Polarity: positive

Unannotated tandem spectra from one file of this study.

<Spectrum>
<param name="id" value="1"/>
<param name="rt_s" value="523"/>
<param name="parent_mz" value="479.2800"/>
<mzs>461.2720 479.2842</mzs>
<intensities>9 100</intensities>
</Spectrum>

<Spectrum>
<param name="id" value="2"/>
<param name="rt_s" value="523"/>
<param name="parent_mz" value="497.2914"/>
<mzs>497.2910</mzs>
<intensities>100</intensities>
</Spectrum>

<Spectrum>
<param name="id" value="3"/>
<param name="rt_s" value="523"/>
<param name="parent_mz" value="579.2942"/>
<mzs>579.2949</mzs>
<intensities>100</intensities>
</Spectrum>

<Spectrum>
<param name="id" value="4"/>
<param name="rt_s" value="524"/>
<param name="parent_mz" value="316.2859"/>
<mzs>54.0093 68.0120 130.1587 143.1542 165.8391 166.1732 220.2229 231.2547 234.2390 234.7406 235.1696 247.2464 248.2555 248.7572 249.2585 257.1906 275.2012 276.2043 293.2116 299.1832 316.2861</mzs>
<intensities>97 13 5 7 11 4 5 9 22 7 6 6 100 31 6 4 30 6 15 4 98</intensities>
</Spectrum>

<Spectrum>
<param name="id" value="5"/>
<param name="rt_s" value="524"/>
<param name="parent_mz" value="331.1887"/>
<mzs>54.0095 68.0122 130.1588 210.0738 275.2010 291.1960 292.1989 293.2113 299.1830 309.2068 310.2099 311.2205 316.2852 328.2484 331.1890</mzs>
<intensities>100 15 7 5 20 23 5 17 6 43 9 6 21 6 53</intensities>
</Spectrum>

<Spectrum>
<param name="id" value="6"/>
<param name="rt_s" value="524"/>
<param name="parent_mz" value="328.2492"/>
<mzs>328.2493</mzs>
<intensities>100</intensities>
</Spectrum>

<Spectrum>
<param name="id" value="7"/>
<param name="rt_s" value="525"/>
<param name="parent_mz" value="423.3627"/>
<mzs>423.3636</mzs>
<intensities>100</intensities>
</Spectrum>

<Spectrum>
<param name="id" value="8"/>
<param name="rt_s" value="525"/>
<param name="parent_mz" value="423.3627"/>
<mzs>405.3559 423.3619</mzs>
<intensities>25 100</intensities>
</Spectrum>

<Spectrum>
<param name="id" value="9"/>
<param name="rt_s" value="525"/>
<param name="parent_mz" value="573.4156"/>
<mzs>573.4166</mzs>
<intensities>100</intensities>
</Spectrum>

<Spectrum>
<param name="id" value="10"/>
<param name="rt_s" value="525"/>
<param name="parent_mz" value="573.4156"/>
<mzs>423.3633 573.4144</mzs>
<intensities>100 77</intensities>
</Spectrum>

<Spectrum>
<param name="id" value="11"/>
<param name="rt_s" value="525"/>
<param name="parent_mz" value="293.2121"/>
<mzs>293.2123</mzs>
<intensities>100</intensities>
</Spectrum>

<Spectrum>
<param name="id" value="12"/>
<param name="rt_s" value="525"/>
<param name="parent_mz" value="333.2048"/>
<mzs>333.2050</mzs>
<intensities>100</intensities>
</Spectrum>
